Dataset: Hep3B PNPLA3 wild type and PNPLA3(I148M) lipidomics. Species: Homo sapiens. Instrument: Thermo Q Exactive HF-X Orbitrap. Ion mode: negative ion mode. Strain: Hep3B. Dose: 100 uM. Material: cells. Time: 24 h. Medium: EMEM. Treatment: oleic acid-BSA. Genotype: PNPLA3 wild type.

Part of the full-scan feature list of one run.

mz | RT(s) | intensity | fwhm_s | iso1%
820.6074 | 930 | 6.5e4 | 14 | -
868.6053 | 930 | 4.9e4 | 10 | -
919.6272 | 931 | 3.9e4 | 5 | -
690.5658 | 932 | 2.2e5 | 6 | 45
622.5779 | 932 | 2.1e5 | 6 | 41
762.6010 | 932 | 2.0e5 | 83 | -
859.5867 | 932 | 1.1e5 | 23 | 71
730.5766 | 932 | 7.5e4 | 9 | 47
958.6271 | 932 | 6.8e4 | 6 | 46
655.5634 | 933 | 2.2e5 | 9 | -
628.5442 | 934 | 2.3e5 | 6 | 42
212.9104 | 934 | 1.5e5 | 47 | -
752.5504 | 934 | 7.3e4 | 7 | 46
593.5700 | 934 | 4.3e4 | 5 | -
229.9054 | 935 | 3.6e4 | 34 | -
329.0325 | 936 | 2.4e5 | 46 | -
715.6130 | 936 | 4.6e4 | 22 | -
979.6359 | 937 | 3.7e4 | 11 | 80
872.6167 | 938 | 3.6e5 | 6 | 55
1192.7938 | 938 | 1.5e5 | 7 | 73
300.0964 | 938 | 1.3e5 | 34 | -
912.6510 | 938 | 8.0e4 | 16 | -
1084.7132 | 938 | 7.7e4 | 5 | -
314.1121 | 938 | 5.4e4 | 25 | -
244.9005 | 938 | 4.3e4 | 38 | -
1052.6923 | 939 | 3.3e5 | 5 | 59
699.4968 | 939 | 6.5e4 | 17 | -
723.4975 | 939 | 4.3e4 | 10 | -
769.6229 | 940 | 3.0e5 | 7 | 51
1154.7775 | 940 | 1.5e5 | 5 | -
703.5903 | 940 | 6.2e4 | 14 | -
498.1530 | 940 | 4.3e4 | 23 | -
362.8752 | 940 | 4.0e4 | 9 | -
212.9988 | 940 | 3.7e4 | 8 | -
214.4112 | 941 | 1.5e5 | 7 | -
673.4817 | 941 | 1.4e5 | 175 | -
776.6415 | 941 | 1.2e5 | 5 | -
721.5812 | 941 | 8.0e4 | 8 | -
990.6465 | 941 | 7.6e4 | 6 | -
808.6670 | 942 | 2.6e5 | 6 | 46
762.6410 | 942 | 9.9e4 | 9 | -
764.6028 | 943 | 2.1e5 | 7 | 61
652.5893 | 943 | 1.6e5 | 6 | 51
696.6145 | 943 | 1.4e5 | 7 | 41
720.5783 | 943 | 1.0e5 | 6 | -
810.6012 | 943 | 6.9e4 | 7 | -
302.8304 | 943 | 6.0e4 | 18 | -
693.6515 | 943 | 2.9e5 | 8 | 44
792.6130 | 943 | 1.7e5 | 16 | -
1129.6238 | 943 | 1.5e5 | 16 | 62
592.5675 | 943 | 1.5e5 | 8 | -
702.5871 | 943 | 9.7e4 | 22 | -
866.6288 | 943 | 9.6e4 | 14 | -
796.5880 | 943 | 8.3e4 | 10 | -
754.5774 | 943 | 6.8e4 | 8 | -
983.6159 | 943 | 5.6e4 | 26 | -
830.6374 | 943 | 5.2e4 | 4 | -
333.0950 | 943 | 4.3e4 | 11 | -
215.0919 | 943 | 4.0e4 | 14 | -
777.6350 | 944 | 2.7e5 | 43 | 55
731.6206 | 944 | 1.5e5 | 17 | -
473.2823 | 944 | 1.3e5 | 15 | -
710.6500 | 944 | 1.2e5 | 21 | -
214.4245 | 944 | 5.6e4 | 16 | -
1192.5981 | 944 | 5.3e4 | 11 | -
500.4386 | 944 | 4.8e4 | 9 | -
214.6748 | 944 | 4.8e4 | 13 | -
987.6334 | 945 | 3.5e5 | 14 | 58
747.6160 | 945 | 2.5e5 | 27 | 21
847.6475 | 945 | 2.2e5 | 14 | -
761.6391 | 945 | 2.1e5 | 10 | -
811.5820 | 945 | 1.3e5 | 14 | -
1123.6079 | 945 | 1.2e5 | 18 | 59
915.6350 | 945 | 1.1e5 | 11 | 43
1075.8849 | 945 | 7.3e4 | 16 | 82
829.5915 | 945 | 6.6e4 | 13 | -
1002.6012 | 945 | 5.7e4 | 6 | -
727.6001 | 945 | 5.6e4 | 17 | -
629.4424 | 945 | 5.4e4 | 14 | -
1107.6321 | 945 | 5.3e4 | 16 | -
525.4892 | 945 | 5.1e4 | 11 | -
674.4841 | 945 | 4.7e4 | 49 | -
1078.6184 | 945 | 3.8e4 | 8 | -
1670.3518 | 946 | 3.0e5 | 10 | 97
1095.8530 | 946 | 2.8e5 | 11 | 76
941.6373 | 946 | 1.8e5 | 14 | 69
874.6669 | 946 | 1.7e5 | 12 | 48
850.4035 | 946 | 1.2e5 | 6 | -
865.0414 | 946 | 1.2e5 | 11 | -
1009.6237 | 946 | 9.7e4 | 12 | 68
1039.6433 | 946 | 8.5e4 | 14 | 81
214.4187 | 946 | 8.0e4 | 14 | -
1807.3274 | 946 | 6.9e4 | 9 | -
582.5293 | 946 | 6.8e4 | 13 | -
866.0598 | 946 | 6.2e4 | 10 | -
214.6698 | 946 | 5.3e4 | 12 | -
462.3223 | 946 | 4.9e4 | 23 | -
1061.6369 | 947 | 2.8e5 | 16 | 58
709.6460 | 947 | 2.5e5 | 23 | -
971.6560 | 947 | 1.4e5 | 16 | 80
858.1399 | 947 | 1.3e5 | 14 | 40
858.5805 | 947 | 1.2e5 | 11 | -
943.7122 | 947 | 9.1e4 | 13 | 79
983.8400 | 947 | 8.7e4 | 9 | 81
857.2347 | 947 | 8.2e4 | 15 | -
977.6765 | 947 | 7.7e4 | 12 | -
236.1050 | 947 | 7.6e4 | 10 | -
1191.5940 | 947 | 7.1e4 | 17 | -
1163.7510 | 947 | 6.2e4 | 30 | -
1007.8977 | 947 | 6.2e4 | 22 | 100
841.6269 | 947 | 5.9e4 | 7 | -
559.4403 | 947 | 5.1e4 | 7 | -
677.5448 | 948 | 2.3e5 | 66 | -
1055.6195 | 948 | 1.8e5 | 14 | 52
769.5715 | 948 | 1.7e5 | 12 | -
649.5134 | 948 | 1.3e5 | 46 | -
909.6895 | 948 | 1.2e5 | 14 | -
743.5950 | 948 | 1.0e5 | 24 | 71
1738.3368 | 948 | 8.2e4 | 13 | 142
1051.8269 | 948 | 7.7e4 | 7 | 62
859.1374 | 948 | 7.2e4 | 9 | -
934.5785 | 948 | 6.9e4 | 8 | -
313.2384 | 948 | 6.7e4 | 9 | -
474.2859 | 948 | 4.9e4 | 17 | -
866.5892 | 949 | 2.6e5 | 7 | 55
840.5731 | 949 | 2.3e5 | 9 | 46
848.6510 | 949 | 1.4e5 | 12 | 74
214.4081 | 949 | 1.2e5 | 10 | -
812.5847 | 949 | 7.3e4 | 14 | -
902.5434 | 949 | 4.6e4 | 4 | -
1613.2866 | 949 | 4.5e4 | 4 | -
243.1600 | 949 | 4.0e4 | 6 | -
481.3320 | 950 | 1.6e5 | 18 | -
657.4745 | 950 | 9.0e4 | 74 | -
908.5627 | 950 | 6.5e4 | 8 | -
1164.7535 | 950 | 4.0e4 | 23 | -
870.6659 | 950 | 3.8e4 | 4 | -
738.5857 | 951 | 1.1e5 | 8 | -
367.2642 | 951 | 8.8e4 | 8 | -
294.1792 | 951 | 7.0e4 | 21 | -
795.5881 | 951 | 6.8e4 | 52 | -
1611.2769 | 951 | 6.2e4 | 6 | -
455.4104 | 951 | 5.5e4 | 28 | -
297.1620 | 951 | 5.0e4 | 19 | -
773.6351 | 951 | 4.5e4 | 7 | -
654.5598 | 951 | 3.0e5 | 5 | 49
1234.7641 | 951 | 1.1e5 | 7 | 67
1399.8657 | 951 | 1.1e5 | 5 | 89
775.5956 | 951 | 7.3e4 | 7 | -
670.5984 | 951 | 6.0e4 | 5 | -
855.6617 | 951 | 6.0e4 | 16 | -
707.5956 | 951 | 5.9e4 | 5 | -
814.5625 | 951 | 4.7e4 | 15 | -
271.2279 | 951 | 4.0e4 | 7 | -
701.5092 | 951 | 3.9e4 | 38 | -
681.5790 | 952 | 2.4e5 | 6 | 49
746.5705 | 952 | 1.6e5 | 6 | 47
691.5672 | 952 | 1.5e5 | 7 | 49
1409.8885 | 952 | 1.4e5 | 7 | 71
539.5046 | 952 | 6.8e4 | 101 | -
482.3355 | 952 | 5.9e4 | 15 | -
742.5399 | 952 | 4.5e4 | 7 | -
1129.7448 | 952 | 4.5e4 | 6 | -
584.5327 | 952 | 4.1e4 | 13 | -
401.0826 | 952 | 3.7e4 | 28 | -
782.6519 | 953 | 1.4e5 | 6 | 51
1189.7660 | 953 | 8.9e4 | 13 | 69
777.5480 | 953 | 5.1e4 | 41 | -
356.1438 | 953 | 4.0e4 | 8 | -
818.6273 | 954 | 1.5e5 | 7 | 62
1198.8042 | 954 | 1.0e5 | 6 | 83
678.6040 | 954 | 7.3e4 | 5 | -
778.5625 | 955 | 1.2e5 | 19 | 60
1222.8041 | 955 | 8.8e4 | 6 | 104
214.4116 | 955 | 8.3e4 | 13 | -
863.6465 | 955 | 4.1e4 | 23 | -
229.1442 | 955 | 3.9e4 | 13 | -
486.0028 | 956 | 3.7e4 | 6 | -
916.6012 | 958 | 1.2e5 | 8 | 65
650.5171 | 958 | 5.8e4 | 20 | -
826.6318 | 958 | 4.8e4 | 20 | -
1645.3382 | 958 | 4.4e4 | 16 | 77
928.6259 | 959 | 9.6e4 | 22 | 55
816.5734 | 959 | 4.7e4 | 29 | -
831.6059 | 959 | 4.6e4 | 19 | -
842.6319 | 959 | 4.6e4 | 14 | -
775.5955 | 959 | 4.3e4 | 4 | -
874.6291 | 960 | 1.3e5 | 7 | 61
868.6443 | 960 | 1.3e5 | 26 | 62
407.1686 | 960 | 7.1e4 | 75 | -
742.5739 | 960 | 4.8e4 | 9 | -
772.6405 | 960 | 2.0e5 | 15 | 32
901.6537 | 960 | 1.5e5 | 15 | 28
968.6377 | 960 | 1.3e5 | 17 | -
961.6189 | 960 | 1.1e5 | 13 | 58
1165.5798 | 960 | 4.1e4 | 16 | -
1030.6079 | 960 | 3.8e4 | 14 | -
821.6309 | 961 | 7.1e4 | 13 | 55
918.6227 | 961 | 5.7e4 | 11 | 55
1103.6093 | 961 | 5.6e4 | 22 | 83
